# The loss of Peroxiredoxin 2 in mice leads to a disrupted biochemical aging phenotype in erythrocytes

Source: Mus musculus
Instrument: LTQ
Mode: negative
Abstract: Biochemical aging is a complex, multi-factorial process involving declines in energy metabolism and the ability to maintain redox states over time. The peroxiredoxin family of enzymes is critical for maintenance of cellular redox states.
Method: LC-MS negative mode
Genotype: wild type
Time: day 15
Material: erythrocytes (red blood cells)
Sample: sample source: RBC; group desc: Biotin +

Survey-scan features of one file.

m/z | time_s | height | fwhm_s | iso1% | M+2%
356.7 | 240 | 4.5e3 | 12 | - | -
345.2 | 240 | 1.9e3 | 4 | - | -
363.3 | 240 | 1.5e3 | 3 | - | -
519.3 | 240 | 1.2e3 | 6 | - | -
429.7 | 240 | 1.1e3 | 1 | - | -
308.4 | 240 | 9.6e2 | 14 | - | -
417.3 | 241 | 2.0e3 | 2 | - | -
501.9 | 241 | 1.6e3 | 2 | - | -
265.1 | 241 | 1.2e3 | 8 | - | -
448.5 | 241 | 1.2e3 | 5 | - | -
451.4 | 241 | 1.2e3 | 2 | - | -
374.6 | 241 | 1.2e3 | 5 | - | -
353.3 | 241 | 1.1e3 | 5 | - | -
387.0 | 241 | 1.0e3 | 3 | - | -
446.6 | 241 | 1.0e3 | 2 | - | -
418.2 | 241 | 2.8e3 | 5 | - | -
259.2 | 241 | 2.6e3 | 3 | - | -
300.4 | 241 | 1.2e3 | 4 | - | -
436.7 | 241 | 1.1e3 | 9 | - | -
258.2 | 241 | 1.0e3 | 4 | - | -
237.3 | 242 | 1.3e3 | 1 | - | -
476.3 | 242 | 1.3e3 | 5 | - | -
617.7 | 242 | 9.5e2 | 4 | - | -
270.3 | 242 | 1.5e3 | 9 | - | -
332.7 | 242 | 1.3e3 | 2 | - | -
406.7 | 242 | 1.2e3 | 7 | - | -
373.5 | 242 | 1.2e3 | 9 | - | -
314.3 | 243 | 5.0e3 | 1 | 32 | -
215.1 | 243 | 3.4e3 | 3 | - | -
272.5 | 243 | 2.0e3 | 3 | - | -
343.2 | 243 | 1.4e3 | 5 | - | -
280.3 | 243 | 1.3e3 | 8 | - | -
335.5 | 243 | 1.3e3 | 6 | - | -
429.1 | 243 | 1.2e3 | 4 | - | -
412.1 | 243 | 1.1e3 | 3 | - | -
518.6 | 243 | 1.0e3 | 7 | - | -
396.4 | 243 | 1.8e3 | 4 | - | -
426.5 | 243 | 1.6e3 | 2 | 32 | -
468.7 | 243 | 1.6e3 | 3 | - | -
480.2 | 243 | 1.5e3 | 3 | - | -
493.1 | 243 | 1.5e3 | 5 | - | -
408.7 | 243 | 1.4e3 | 3 | - | -
476.7 | 243 | 1.3e3 | 9 | - | -
216.1 | 243 | 1.2e3 | 9 | - | -
383.3 | 243 | 1.2e3 | 2 | - | -
273.2 | 243 | 1.1e3 | 4 | - | -
554.3 | 243 | 1.1e3 | 3 | - | -
358.5 | 243 | 1.1e3 | 5 | - | -
530.7 | 243 | 1.1e3 | 4 | - | -
516.6 | 243 | 1.1e3 | 3 | - | -
528.2 | 243 | 9.9e2 | 4 | - | -
421.7 | 243 | 9.7e2 | 4 | - | -
253.1 | 244 | 8.1e3 | 2 | - | -
178.1 | 244 | 3.9e3 | 3 | - | -
242.2 | 244 | 3.6e3 | 3 | - | -
293.6 | 244 | 3.2e3 | 1 | - | -
395.1 | 244 | 2.0e3 | 4 | - | -
599.1 | 244 | 1.8e3 | 3 | - | -
402.8 | 244 | 1.7e3 | 3 | - | -
563.9 | 244 | 1.4e3 | 5 | - | -
296.4 | 244 | 1.3e3 | 3 | - | -
524.4 | 244 | 1.2e3 | 4 | - | -
386.6 | 244 | 1.1e3 | 17 | - | -
498.1 | 244 | 1.1e3 | 5 | - | -
549.5 | 244 | 1.0e3 | 5 | - | -
352.3 | 244 | 9.9e2 | 2 | - | -
496.3 | 244 | 9.3e2 | 3 | - | -
316.0 | 244 | 7.2e3 | 2 | - | -
203.1 | 244 | 7.0e3 | 3 | - | -
190.9 | 244 | 3.9e3 | 2 | - | -
364.4 | 244 | 2.7e3 | 3 | - | -
261.3 | 244 | 2.7e3 | 7 | 31 | -
308.9 | 244 | 2.6e3 | 3 | - | -
605.9 | 244 | 2.4e3 | 2 | - | -
689.3 | 244 | 2.4e3 | 3 | 30 | -
392.4 | 244 | 2.0e3 | 4 | - | -
481.8 | 244 | 1.9e3 | 2 | - | -
428.5 | 244 | 1.9e3 | 2 | - | -
294.4 | 244 | 1.5e3 | 5 | - | -
247.1 | 244 | 1.5e3 | 3 | - | -
393.9 | 244 | 1.5e3 | 3 | - | -
446.9 | 244 | 1.5e3 | 3 | - | -
436.0 | 244 | 1.4e3 | 5 | - | -
344.1 | 244 | 1.4e3 | 7 | - | -
402.2 | 244 | 1.4e3 | 3 | - | -
682.2 | 244 | 1.4e3 | 3 | 39 | -
442.1 | 244 | 1.4e3 | 3 | - | -
331.5 | 244 | 1.4e3 | 5 | - | -
474.0 | 244 | 1.2e3 | 7 | - | -
404.5 | 244 | 1.2e3 | 3 | - | -
540.4 | 244 | 1.1e3 | 7 | - | -
595.3 | 244 | 1.0e3 | 2 | - | -
634.3 | 244 | 1.0e3 | 4 | - | -
499.3 | 244 | 1.0e3 | 4 | - | -
571.2 | 244 | 1.0e3 | 6 | - | -
406.1 | 244 | 9.5e2 | 11 | - | -
587.8 | 244 | 1.2e4 | 2 | 42 | -
219.2 | 244 | 8.4e3 | 3 | - | -
359.3 | 244 | 3.5e3 | 3 | - | -
218.1 | 244 | 3.1e3 | 4 | - | -
176.2 | 244 | 2.5e3 | 4 | - | -
429.9 | 244 | 2.1e3 | 4 | - | -
142.2 | 244 | 2.0e3 | 3 | - | -
194.2 | 244 | 2.0e3 | 10 | - | -
399.0 | 244 | 1.6e3 | 2 | - | -
322.5 | 244 | 1.4e3 | 3 | - | -
610.1 | 244 | 1.4e3 | 5 | - | -
306.2 | 244 | 1.3e3 | 4 | - | -
586.6 | 244 | 1.3e3 | 3 | - | -
409.5 | 244 | 1.3e3 | 3 | - | -
251.9 | 244 | 1.2e3 | 6 | - | -
583.7 | 244 | 1.1e3 | 8 | - | -
382.3 | 244 | 1.1e3 | 3 | - | -
155.3 | 245 | 5.8e3 | 4 | - | -
228.2 | 245 | 3.6e3 | 8 | - | -
770.3 | 245 | 1.6e3 | 4 | - | -
419.2 | 245 | 1.6e3 | 3 | - | -
515.8 | 245 | 1.4e3 | 2 | - | -
628.4 | 245 | 1.4e3 | 4 | - | -
585.8 | 245 | 1.3e3 | 4 | - | -
307.3 | 245 | 1.1e3 | 2 | - | -
262.5 | 245 | 1.0e3 | 4 | - | -
413.7 | 245 | 1.0e3 | 4 | - | -
154.3 | 245 | 2.4e3 | 5 | - | -
118.2 | 245 | 2.0e3 | 3 | - | -
475.5 | 245 | 1.4e3 | 3 | - | -
363.0 | 245 | 1.0e3 | 5 | - | -
626.2 | 246 | 1.9e3 | 4 | - | -
498.9 | 246 | 1.7e3 | 2 | - | -
268.3 | 246 | 1.5e3 | 12 | - | -
305.2 | 246 | 1.1e3 | 3 | - | -
309.9 | 246 | 1.0e3 | 5 | - | -
534.0 | 246 | 9.5e2 | 3 | - | -
313.2 | 246 | 1.0e4 | 2 | 25 | -
373.2 | 246 | 1.3e3 | 5 | - | -
527.6 | 246 | 1.0e3 | 2 | - | -
170.4 | 247 | 2.7e3 | 2 | - | -
470.2 | 247 | 1.3e3 | 2 | - | -
280.6 | 247 | 1.2e3 | 2 | - | -
509.7 | 247 | 1.1e3 | 3 | - | -
587.8 | 247 | 1.1e4 | 2 | 34 | 14
244.9 | 247 | 2.0e3 | 10 | - | -
296.2 | 247 | 1.0e3 | 6 | - | -
517.9 | 247 | 9.5e2 | 6 | - | -
665.4 | 247 | 9.3e2 | 5 | - | -
301.7 | 247 | 7.1e3 | 4 | - | -
605.1 | 247 | 4.9e3 | 4 | 50 | -
586.1 | 247 | 1.4e3 | 3 | - | -
731.4 | 247 | 1.4e3 | 4 | - | -
502.6 | 247 | 1.3e3 | 3 | - | -
533.5 | 247 | 1.2e3 | 3 | - | -
481.1 | 247 | 1.2e3 | 3 | - | -
327.6 | 248 | 1.1e3 | 7 | - | -
281.1 | 248 | 8.2e3 | 2 | 29 | -
111.2 | 248 | 3.3e3 | 4 | - | -
370.6 | 248 | 1.5e3 | 12 | - | -
584.9 | 248 | 1.1e3 | 1 | - | -
575.1 | 248 | 1.1e3 | 3 | - | -
416.7 | 249 | 1.8e3 | 5 | - | -
456.2 | 249 | 9.9e2 | 6 | - | -
242.4 | 249 | 3.1e3 | 4 | - | -
238.1 | 249 | 1.2e3 | 3 | - | -
436.1 | 249 | 1.2e3 | 5 | - | -
344.9 | 249 | 1.0e3 | 6 | - | -
120.2 | 250 | 2.0e3 | 4 | - | -
272.8 | 250 | 1.6e3 | 8 | - | -
329.4 | 250 | 1.4e3 | 9 | - | -
429.6 | 250 | 1.2e3 | 3 | - | -
303.2 | 250 | 1.1e3 | 3 | - | -
426.3 | 250 | 1.0e3 | 6 | - | -
376.6 | 250 | 1.0e3 | 5 | - | -
507.1 | 250 | 9.7e2 | 6 | 50 | -
623.3 | 250 | 9.6e2 | 3 | - | -
432.6 | 250 | 9.6e2 | 2 | - | -
162.1 | 250 | 4.7e3 | 5 | - | -
314.8 | 250 | 3.6e3 | 2 | - | -
434.5 | 250 | 1.5e3 | 3 | - | -
448.4 | 250 | 1.1e3 | 3 | 48 | -
350.1 | 250 | 9.5e2 | 3 | - | -
387.8 | 251 | 1.5e3 | 4 | - | -
413.4 | 251 | 1.2e3 | 4 | - | -
545.4 | 251 | 1.1e3 | 3 | - | -
434.8 | 251 | 1.1e3 | 4 | - | -
461.1 | 251 | 1.1e3 | 3 | - | -
280.4 | 251 | 1.0e3 | 3 | - | -
419.2 | 251 | 1.0e3 | 3 | - | -
313.1 | 251 | 8.5e3 | 3 | 25 | -
418.5 | 251 | 3.3e3 | 12 | - | -
686.2 | 251 | 1.0e3 | 10 | - | -
503.9 | 251 | 9.9e2 | 4 | - | -
240.1 | 252 | 1.4e3 | 4 | - | -
479.7 | 252 | 1.2e3 | 4 | - | -
365.3 | 252 | 1.2e3 | 6 | - | -
454.9 | 252 | 1.0e3 | 5 | - | -
325.3 | 252 | 1.4e3 | 3 | - | -
607.0 | 252 | 1.1e3 | 8 | - | -
266.1 | 252 | 9.8e2 | 9 | - | -
532.8 | 252 | 9.8e2 | 4 | - | -
668.3 | 252 | 9.3e2 | 4 | - | -
502.2 | 252 | 4.5e3 | 5 | - | -
